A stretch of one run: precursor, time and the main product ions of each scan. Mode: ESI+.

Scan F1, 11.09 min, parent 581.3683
581.368 999
579.454 46
579.397 75
579.352 80
335.171 56
125.083 73

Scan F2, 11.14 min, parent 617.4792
615.421 522
600.449 494
599.446 483
495.292 999
327.249 864
255.193 825
124.091 370
111.046 359
101.059 612

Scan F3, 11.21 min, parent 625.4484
623.438 271
623.298 103
622.518 78
622.436 999
621.434 93
495.295 62
264.272 69
175.108 60

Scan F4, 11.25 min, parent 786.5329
782.476 73
663.451 81
552.336 77
495.261 54
127.122 87
125.087 142
124.087 999
123.091 103

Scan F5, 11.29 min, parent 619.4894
619.489 999
616.486 178
604.608 324
517.400 241
495.295 519
490.360 178
327.258 211
313.272 327
296.201 220
227.197 200

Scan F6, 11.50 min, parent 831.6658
831.671 999
828.731 156
757.593 194
548.394 123
541.373 138
524.481 183
501.358 123
461.370 129
337.164 121
253.070 206
181.045 183
129.058 350

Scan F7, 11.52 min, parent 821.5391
821.539 999
495.302 64
129.053 78

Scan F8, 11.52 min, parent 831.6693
831.668 999
829.566 168
757.594 281
604.452 177
541.373 186
521.460 141
495.286 186
461.354 261
377.264 197
272.049 139
240.063 183
196.069 245
195.064 164

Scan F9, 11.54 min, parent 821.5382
821.539 999
696.399 45
549.329 57
547.543 45

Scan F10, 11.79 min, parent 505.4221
505.423 717
284.292 713
256.263 999

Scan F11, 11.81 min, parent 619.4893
619.494 999
617.428 353
600.457 235
517.387 309
495.290 467
477.990 198
327.242 260
167.080 210
129.056 198

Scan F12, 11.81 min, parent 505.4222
505.422 664
284.298 999
256.264 894

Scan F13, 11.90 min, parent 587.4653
587.466 999
572.436 221
571.435 350
508.538 46
486.368 50
445.331 59
335.193 62

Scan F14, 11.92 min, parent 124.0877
124.088 999
107.058 82

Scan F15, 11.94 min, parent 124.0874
124.088 999
108.070 47

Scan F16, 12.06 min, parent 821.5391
821.541 999
549.351 67

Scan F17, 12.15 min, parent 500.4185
500.420 146
498.412 999
497.570 60
459.359 77
428.323 46
426.321 91
388.295 62
387.290 48
386.284 147
308.242 145
274.161 43
268.118 67
254.108 73
197.112 77
196.113 114
194.075 41
186.118 48
172.096 104

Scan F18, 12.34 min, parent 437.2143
437.214 999
435.350 62
435.260 55
251.053 34

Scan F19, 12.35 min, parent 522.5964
522.596 999
485.373 58

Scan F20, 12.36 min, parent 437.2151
437.215 999

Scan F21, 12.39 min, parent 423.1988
423.198 999
421.330 206
407.331 101

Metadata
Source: Cyanobacteria
Mass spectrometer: maXis
Title: Cyanobacteria Plate 32 33 34
